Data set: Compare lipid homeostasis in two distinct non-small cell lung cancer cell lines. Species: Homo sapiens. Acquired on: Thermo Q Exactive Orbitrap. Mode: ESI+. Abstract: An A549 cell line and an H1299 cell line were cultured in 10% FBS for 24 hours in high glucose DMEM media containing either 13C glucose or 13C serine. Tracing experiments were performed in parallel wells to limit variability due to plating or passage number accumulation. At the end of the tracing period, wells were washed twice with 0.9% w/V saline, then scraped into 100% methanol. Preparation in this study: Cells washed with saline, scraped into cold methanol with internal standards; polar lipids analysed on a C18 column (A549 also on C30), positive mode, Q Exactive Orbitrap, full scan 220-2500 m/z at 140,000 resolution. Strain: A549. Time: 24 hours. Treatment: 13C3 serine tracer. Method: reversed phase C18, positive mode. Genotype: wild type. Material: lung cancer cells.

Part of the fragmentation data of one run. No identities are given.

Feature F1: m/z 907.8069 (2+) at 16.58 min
562.5367 | 999
95.0853 | 473
91.9915 | 421
71.0852 | 341
81.0696 | 334
288.8160 | 282
316.5166 | 262
80.4392 | 239
105.0698 | 232
103.9595 | 227
68.1303 | 221
117.7438 | 218
83.0853 | 210
63.3925 | 200
69.0695 | 200

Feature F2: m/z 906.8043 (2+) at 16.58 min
561.5334 | 999
95.0854 | 625
862.5977 | 554
91.9988 | 534
143.4965 | 529
71.0856 | 529
428.0639 | 528
705.5920 | 526
258.8016 | 515
81.0697 | 507
141.7222 | 501
448.8640 | 479
144.3763 | 467
307.2934 | 466
85.1012 | 445
83.0856 | 443
64.6719 | 427
70.5344 | 416

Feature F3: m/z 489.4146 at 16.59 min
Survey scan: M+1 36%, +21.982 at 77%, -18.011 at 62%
117.4760 | 999
339.2966 | 997
88.3485 | 961
97.3465 | 922
222.2464 | 874
68.5440 | 866
103.2394 | 802

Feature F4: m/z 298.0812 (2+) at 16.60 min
300.0615 | 999
284.0302 | 204
282.0508 | 95
91.0570 | 34

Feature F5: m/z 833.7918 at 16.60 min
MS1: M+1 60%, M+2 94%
95.0854 | 999
560.5240 | 874
534.5059 | 690
253.8350 | 553
388.6599 | 540
274.8440 | 517
133.0066 | 457
86.0533 | 453

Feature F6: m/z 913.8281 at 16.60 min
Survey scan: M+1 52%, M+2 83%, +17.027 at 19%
568.5612 | 999
184.0741 | 743
373.9535 | 559
95.0853 | 547
88.9837 | 539
610.1237 | 513
601.0884 | 495
121.1012 | 494
120.1548 | 442
121.0912 | 430

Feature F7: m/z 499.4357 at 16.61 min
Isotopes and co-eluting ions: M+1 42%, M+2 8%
171.0137 | 999
239.1118 | 195
155.0189 | 191
153.0031 | 166
391.3038 | 101
475.4004 | 91
137.0086 | 43
223.1171 | 39

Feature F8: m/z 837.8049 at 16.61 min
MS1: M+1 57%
799.6414 | 999
449.6624 | 856
538.5204 | 839
88.9601 | 725
171.8030 | 715
144.0740 | 707
405.7606 | 686
166.1366 | 662
276.7413 | 643
79.9442 | 614
65.9714 | 591

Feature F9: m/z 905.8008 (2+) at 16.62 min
560.5312 | 999
109.1010 | 363
91.9971 | 319
81.0698 | 277
506.4781 | 273
571.5887 | 270
107.7954 | 263
85.1008 | 262
105.0695 | 253
67.0542 | 252
71.0855 | 252
95.0853 | 250
280.9901 | 249
93.0698 | 248
102.1169 | 241
135.3632 | 238
74.4894 | 235
120.5757 | 223

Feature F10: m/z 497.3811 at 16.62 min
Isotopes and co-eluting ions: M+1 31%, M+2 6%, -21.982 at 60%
414.3309 | 999
167.2337 | 912
174.7470 | 874
466.3021 | 840
110.3116 | 820
209.6609 | 813
62.7483 | 632

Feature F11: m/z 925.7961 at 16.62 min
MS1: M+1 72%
95.0851 | 999
184.0727 | 975
81.0696 | 748
748.0199 | 730
109.1007 | 589
578.5074 | 587
97.1018 | 492
272.1964 | 492
91.9565 | 461

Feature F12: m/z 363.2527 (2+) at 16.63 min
149.0231 | 999
57.0700 | 884
104.9921 | 47

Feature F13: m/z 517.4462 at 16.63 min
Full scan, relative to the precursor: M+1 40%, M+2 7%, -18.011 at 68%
462.1192 | 999
481.8814 | 982
444.4390 | 977
167.7986 | 877
123.0410 | 784
372.1869 | 782
214.0656 | 729
60.9391 | 653

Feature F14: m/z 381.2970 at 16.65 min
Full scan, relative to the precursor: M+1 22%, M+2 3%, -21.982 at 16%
381.2943 | 999
91.9986 | 421
95.0850 | 241
204.1278 | 225

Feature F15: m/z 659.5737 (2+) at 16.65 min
291.2262 | 999
633.5629 | 867
395.0064 | 839
152.0899 | 799
112.9808 | 730
124.1029 | 725
256.5348 | 722
233.8563 | 721
191.3094 | 715
218.4014 | 686
103.1954 | 674
60.1728 | 611
66.1128 | 579
74.2286 | 571
66.0527 | 544

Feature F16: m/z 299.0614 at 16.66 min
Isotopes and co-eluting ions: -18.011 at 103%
285.0269 | 999
283.0485 | 525
299.0635 | 319
73.0467 | 163
268.9960 | 154
91.0572 | 135
227.0393 | 126
135.0034 | 75
93.0535 | 64
57.0700 | 62
80.9477 | 51

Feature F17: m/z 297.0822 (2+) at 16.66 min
299.0609 | 999
283.0297 | 206
281.0500 | 106
266.9982 | 39
91.0572 | 35

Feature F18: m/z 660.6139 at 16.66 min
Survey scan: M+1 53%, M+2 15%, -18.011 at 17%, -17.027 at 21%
171.0137 | 999
391.3046 | 361
643.5854 | 209
155.0186 | 203
153.0032 | 167
264.2679 | 72
407.3006 | 62
173.0230 | 41
137.0076 | 39
484.4944 | 36
439.9275 | 35
296.0217 | 34
137.1365 | 34
162.8832 | 33

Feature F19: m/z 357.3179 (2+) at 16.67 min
95.0157 | 999
77.0052 | 147
61.0105 | 72
79.0207 | 59
93.0364 | 54
75.0260 | 54
105.0367 | 52
117.0727 | 47
131.0883 | 41
209.0769 | 32
121.1071 | 31
370.9600 | 30

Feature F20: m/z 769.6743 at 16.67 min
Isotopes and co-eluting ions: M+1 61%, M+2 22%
229.0009 | 999
213.0063 | 629
769.6712 | 475
197.0123 | 427
716.9779 | 282
230.9776 | 269
271.8424 | 259
229.9350 | 248
190.0479 | 225
211.2625 | 222

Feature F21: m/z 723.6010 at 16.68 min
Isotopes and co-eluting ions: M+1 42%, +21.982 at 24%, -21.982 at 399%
723.5997 | 999
491.4692 | 126
507.8828 | 126
117.8475 | 112
172.9769 | 106
321.3954 | 99

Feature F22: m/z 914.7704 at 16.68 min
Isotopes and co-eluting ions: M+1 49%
484.5509 | 999
569.5608 | 964
505.5649 | 929
884.9111 | 892
816.4177 | 831
338.9102 | 788
281.0046 | 774
67.9728 | 737
516.5426 | 724
198.8952 | 625

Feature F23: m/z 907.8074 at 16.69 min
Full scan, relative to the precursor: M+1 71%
562.5356 | 999
71.0855 | 399
85.1012 | 363
506.3887 | 363
119.0857 | 359
222.7593 | 333
325.8680 | 333
104.0799 | 332
177.1574 | 328
95.0847 | 323
88.9473 | 304

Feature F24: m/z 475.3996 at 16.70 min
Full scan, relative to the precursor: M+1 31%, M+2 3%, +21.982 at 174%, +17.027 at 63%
171.0139 | 999
91.9984 | 643
64.9773 | 494
305.2154 | 356
427.0001 | 310
109.0414 | 302
52.9058 | 275
89.0006 | 274
121.9717 | 271
74.9666 | 258
52.9083 | 250

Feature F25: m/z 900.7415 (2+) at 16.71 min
184.0733 | 999
91.9980 | 68
555.5111 | 66
86.0963 | 65
71.0855 | 55
95.0854 | 43
81.0697 | 41
515.6208 | 35
77.4741 | 33

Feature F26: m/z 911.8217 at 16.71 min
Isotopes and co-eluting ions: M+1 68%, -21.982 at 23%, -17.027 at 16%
566.5525 | 999
861.2342 | 589
695.7758 | 487
132.9146 | 453
91.9966 | 434
99.1171 | 411
81.0701 | 406
79.0540 | 384

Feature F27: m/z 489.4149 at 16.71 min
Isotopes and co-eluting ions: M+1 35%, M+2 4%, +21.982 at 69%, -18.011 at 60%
277.1648 | 999
129.9581 | 938
110.9931 | 854
52.0414 | 680

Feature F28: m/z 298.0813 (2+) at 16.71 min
300.0616 | 999
284.0302 | 150
282.0512 | 101

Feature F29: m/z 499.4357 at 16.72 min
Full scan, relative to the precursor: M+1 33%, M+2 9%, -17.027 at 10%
171.0137 | 999
155.0187 | 212
153.0028 | 211
239.1125 | 173
475.3992 | 107
391.3043 | 72
223.1173 | 70

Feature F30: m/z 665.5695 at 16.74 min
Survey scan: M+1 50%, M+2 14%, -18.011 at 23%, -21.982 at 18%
100.1118 | 999
383.3987 | 869
665.5638 | 862
381.3822 | 722
647.6422 | 706
372.8082 | 247
364.3552 | 243
272.8125 | 235
96.1168 | 196
356.3850 | 195
214.8092 | 195
147.9766 | 183
107.8764 | 182

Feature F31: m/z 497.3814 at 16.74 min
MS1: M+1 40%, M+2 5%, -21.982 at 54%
497.3771 | 999
346.1925 | 331
177.9682 | 322
307.8417 | 318
355.3547 | 308

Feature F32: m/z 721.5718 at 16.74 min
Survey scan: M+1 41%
353.2414 | 999
195.0991 | 963
721.5795 | 856
563.4419 | 852
706.5006 | 717
347.0231 | 676
575.5894 | 618
190.8788 | 606
175.9662 | 601

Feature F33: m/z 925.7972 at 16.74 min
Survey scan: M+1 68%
184.0729 | 999
119.0850 | 410
69.0697 | 406
284.1833 | 382
578.5098 | 369
832.0568 | 365
530.9229 | 348
401.3919 | 321
292.3198 | 295
131.0856 | 292
97.1011 | 292
67.0541 | 281
81.0700 | 264

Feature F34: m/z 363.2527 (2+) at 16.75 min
149.0230 | 999
57.0700 | 893
104.9922 | 47

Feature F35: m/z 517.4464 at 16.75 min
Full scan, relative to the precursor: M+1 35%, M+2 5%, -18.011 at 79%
109.8549 | 999
433.7852 | 901
217.0567 | 858

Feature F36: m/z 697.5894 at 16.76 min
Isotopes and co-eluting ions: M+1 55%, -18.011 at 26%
329.2430 | 999
209.0481 | 946
697.5837 | 856
656.1816 | 222
485.6867 | 208
217.2579 | 207
89.9090 | 172
98.8678 | 161

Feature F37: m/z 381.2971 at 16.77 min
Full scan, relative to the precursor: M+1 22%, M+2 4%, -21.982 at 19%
381.2934 | 999
255.8784 | 225
120.9944 | 214
101.0598 | 196
175.7988 | 178

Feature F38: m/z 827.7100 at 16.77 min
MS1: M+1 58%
827.7167 | 999
91.9927 | 779
71.0858 | 687
428.3886 | 547
467.5544 | 536
272.8367 | 514
197.9929 | 512
85.1006 | 479
77.8732 | 466

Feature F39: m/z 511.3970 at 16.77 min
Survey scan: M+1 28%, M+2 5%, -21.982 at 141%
511.4020 | 999
147.8490 | 766
472.2737 | 711
471.7665 | 679
443.2623 | 677
371.6625 | 610

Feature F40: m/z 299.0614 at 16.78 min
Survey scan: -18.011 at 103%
285.0272 | 999
283.0484 | 487
299.0609 | 212
268.9963 | 170
91.0574 | 124
73.0468 | 72
284.0324 | 67
281.0594 | 65
265.0323 | 65
80.9478 | 61
138.9050 | 59
272.0909 | 52
227.0395 | 51
268.7752 | 51
123.9821 | 49

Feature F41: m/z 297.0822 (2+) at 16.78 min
299.0610 | 999
283.0299 | 217
281.0502 | 109
266.9986 | 42
91.0572 | 33

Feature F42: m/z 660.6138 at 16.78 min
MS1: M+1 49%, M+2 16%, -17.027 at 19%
171.0136 | 999
391.3049 | 331
643.5864 | 265
155.0191 | 217
153.0027 | 168
407.2996 | 63
157.8501 | 51
137.0086 | 42
542.0717 | 40
322.9289 | 37
99.1087 | 33
88.9983 | 33
124.1528 | 31

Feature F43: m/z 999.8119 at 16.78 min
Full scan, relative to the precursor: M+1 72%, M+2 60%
131.0854 | 999
133.1014 | 868
109.1011 | 847
474.0396 | 807
170.8967 | 785
91.0543 | 688

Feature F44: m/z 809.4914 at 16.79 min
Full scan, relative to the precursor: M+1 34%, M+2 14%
97.1014 | 999
180.0695 | 918
409.3575 | 816
97.9576 | 679

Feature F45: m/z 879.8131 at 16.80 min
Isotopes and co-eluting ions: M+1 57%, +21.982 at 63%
580.5252 | 999
606.5416 | 795
95.0852 | 579
69.0697 | 510
343.1262 | 466
83.0855 | 424
121.1012 | 374
376.4046 | 369
355.0674 | 366
97.1004 | 362
530.1912 | 357
299.0634 | 347
109.1006 | 340
127.8777 | 329
123.1166 | 326
88.0018 | 322

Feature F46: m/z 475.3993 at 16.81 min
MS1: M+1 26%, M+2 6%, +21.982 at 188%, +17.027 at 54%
171.0139 | 999
64.9772 | 502
228.9826 | 489
379.9819 | 456
155.0185 | 454
283.7074 | 384
195.9021 | 376
214.9384 | 357
63.9902 | 319
59.9913 | 270

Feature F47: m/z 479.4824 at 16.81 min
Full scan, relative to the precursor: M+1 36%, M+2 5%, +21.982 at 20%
71.0855 | 999
57.0700 | 746
109.1010 | 734
95.0852 | 683
237.2209 | 560
135.1166 | 555
219.2093 | 551
272.9182 | 520
77.8977 | 485
81.0695 | 481
191.1806 | 480
103.0061 | 444
85.1154 | 441

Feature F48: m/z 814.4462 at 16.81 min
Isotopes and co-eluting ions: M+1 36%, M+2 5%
184.0733 | 999
801.9843 | 608
376.7350 | 529
293.7787 | 493
147.8130 | 486

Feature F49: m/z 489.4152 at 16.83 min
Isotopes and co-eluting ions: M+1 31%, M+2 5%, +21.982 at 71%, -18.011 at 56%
371.1617 | 999
169.0353 | 964
214.9949 | 855
356.0499 | 847
272.3379 | 758
72.9427 | 748

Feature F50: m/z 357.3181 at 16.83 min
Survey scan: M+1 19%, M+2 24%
95.0157 | 999
77.0052 | 153
105.0366 | 67
79.0209 | 60
61.0106 | 59
209.0782 | 55
117.0726 | 52
131.0885 | 50
71.0856 | 39
93.0365 | 35
113.0260 | 32
296.2929 | 31

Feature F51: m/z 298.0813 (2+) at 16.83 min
300.0615 | 999
284.0305 | 168
282.0507 | 104
267.9982 | 31

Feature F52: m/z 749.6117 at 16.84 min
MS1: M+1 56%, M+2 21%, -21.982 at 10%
381.2632 | 999
749.6078 | 496
650.3825 | 440
634.8693 | 430
267.7807 | 363
417.1804 | 358
422.2998 | 351
161.0450 | 339
197.0085 | 338
116.8631 | 320
102.9525 | 318
123.1035 | 307
74.0675 | 291
65.9067 | 286

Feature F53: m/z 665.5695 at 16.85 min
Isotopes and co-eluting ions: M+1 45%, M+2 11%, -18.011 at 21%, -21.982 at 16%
383.3987 | 999
100.1120 | 836
381.3825 | 612
665.5659 | 544
647.6458 | 351
384.3264 | 224
162.9154 | 218
433.4551 | 190
175.8934 | 182
272.7979 | 182
89.0899 | 142
57.9563 | 138

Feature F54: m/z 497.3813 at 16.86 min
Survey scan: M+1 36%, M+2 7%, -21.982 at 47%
497.3793 | 999
91.9976 | 716
271.9016 | 497
247.0159 | 443
264.1925 | 438
106.8656 | 418
162.1718 | 417

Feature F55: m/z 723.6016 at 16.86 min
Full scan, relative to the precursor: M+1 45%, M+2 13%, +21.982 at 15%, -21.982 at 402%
723.6001 | 999
695.7925 | 144
707.6379 | 118
152.1824 | 118
152.1422 | 99
247.8276 | 94

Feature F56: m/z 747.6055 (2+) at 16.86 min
379.2592 | 999
272.7962 | 397
369.2457 | 376
173.9363 | 360
618.0184 | 352
408.0550 | 314
159.6555 | 313
121.1006 | 310
446.6899 | 300
85.1018 | 299
160.4272 | 298
117.4112 | 291
190.5882 | 278
238.1743 | 277
74.1224 | 262
69.9582 | 256
65.7024 | 231

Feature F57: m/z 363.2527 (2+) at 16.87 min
149.0231 | 999
57.0700 | 913
99.1166 | 32

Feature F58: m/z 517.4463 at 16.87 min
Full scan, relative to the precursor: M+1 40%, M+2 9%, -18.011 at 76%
312.3291 | 999
313.9040 | 950
447.0948 | 903
357.6748 | 893
64.8989 | 795
51.0060 | 649

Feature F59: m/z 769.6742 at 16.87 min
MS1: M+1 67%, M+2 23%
229.0009 | 999
214.9854 | 414
213.0061 | 240
247.0114 | 215
769.6662 | 200
340.8779 | 151
400.9023 | 147
205.9566 | 136
421.1006 | 131
95.0857 | 127
104.8996 | 118

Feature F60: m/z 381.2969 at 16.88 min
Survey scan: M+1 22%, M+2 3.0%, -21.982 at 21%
381.2946 | 999
91.9917 | 484
80.9476 | 257
219.0453 | 236

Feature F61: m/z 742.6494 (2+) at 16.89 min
369.3500 | 999
161.1323 | 324
147.1162 | 307
95.0853 | 264
109.1006 | 239
149.1318 | 237
133.1011 | 179
135.1167 | 171
650.5320 | 171
223.4555 | 164
476.8965 | 163
68.0982 | 159
81.0695 | 157
144.4224 | 150
57.0549 | 114
63.6435 | 113
51.9988 | 105
55.3969 | 98

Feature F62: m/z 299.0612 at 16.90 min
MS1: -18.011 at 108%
285.0271 | 999
283.0483 | 600
299.0633 | 300
268.9963 | 207
91.0573 | 143
273.0545 | 67
281.0555 | 65
73.0467 | 55

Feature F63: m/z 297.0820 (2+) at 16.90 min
299.0609 | 999
283.0296 | 194
281.0501 | 110
266.9982 | 35

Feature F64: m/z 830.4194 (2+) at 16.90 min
143.9021 | 999
655.2119 | 923
236.3182 | 805
265.5612 | 805
483.3819 | 778
215.5575 | 760
239.3779 | 753
84.4689 | 739
278.9554 | 716
140.1673 | 701
266.5617 | 698
66.0197 | 678
59.1001 | 560

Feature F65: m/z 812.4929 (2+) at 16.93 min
95.0855 | 999
207.9964 | 937
225.2846 | 767
666.3077 | 741
71.7019 | 711
172.8822 | 632
144.3914 | 620
103.1884 | 610
74.0507 | 610
97.5892 | 578

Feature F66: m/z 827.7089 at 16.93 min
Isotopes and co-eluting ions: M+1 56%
827.7005 | 999
696.7272 | 531
227.0612 | 466
225.0416 | 415
191.2207 | 408
183.9941 | 383
287.1962 | 356
95.0850 | 354

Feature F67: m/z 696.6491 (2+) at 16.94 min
313.2724 | 999
423.3797 | 643
661.6029 | 430
69.0697 | 331
83.0853 | 330
71.0854 | 270
57.0699 | 258
617.6584 | 239
109.1011 | 224
81.0697 | 220
97.1013 | 217
634.0010 | 195
355.0766 | 171
486.5344 | 164
53.4170 | 161
714.8577 | 161
217.8599 | 159
211.3379 | 156

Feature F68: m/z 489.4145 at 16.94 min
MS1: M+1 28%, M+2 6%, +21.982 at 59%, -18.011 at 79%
286.6911 | 999
446.4216 | 952
101.0399 | 787
95.0970 | 743

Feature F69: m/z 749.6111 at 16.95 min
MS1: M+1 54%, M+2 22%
381.2678 | 999
749.6198 | 311
275.1479 | 194
95.0859 | 161
93.9346 | 131
78.9400 | 122
58.0741 | 115

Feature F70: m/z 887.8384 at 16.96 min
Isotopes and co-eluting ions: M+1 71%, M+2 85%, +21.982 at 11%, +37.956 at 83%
588.5563 | 999
81.0698 | 604
121.1006 | 602
821.1245 | 454
306.7726 | 440
355.0732 | 428
133.9975 | 418
83.0853 | 416
294.9108 | 411
248.0105 | 399
237.8060 | 397
193.7921 | 378

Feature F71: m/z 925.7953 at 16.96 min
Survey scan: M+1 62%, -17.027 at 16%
81.0698 | 999
578.5137 | 717
214.8918 | 561
109.1011 | 533
446.0751 | 531
905.6068 | 520
228.7510 | 500
291.2259 | 494
222.1840 | 479
82.9612 | 417
64.9762 | 397

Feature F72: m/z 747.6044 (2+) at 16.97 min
379.2587 | 999
60.1996 | 217
120.7630 | 199
77.5230 | 179
143.9678 | 177
161.1321 | 171
152.8457 | 170
65.2010 | 161
227.6025 | 158
185.3197 | 156
77.6043 | 138
56.1641 | 129
52.5862 | 129

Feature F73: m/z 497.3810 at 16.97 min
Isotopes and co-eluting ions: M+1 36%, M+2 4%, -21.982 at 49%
497.3758 | 999
367.1008 | 334
380.7076 | 322
104.1190 | 303
263.9753 | 302
57.0698 | 233

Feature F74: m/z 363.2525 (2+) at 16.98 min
149.0231 | 999
57.0700 | 899
104.9919 | 43
99.1167 | 34
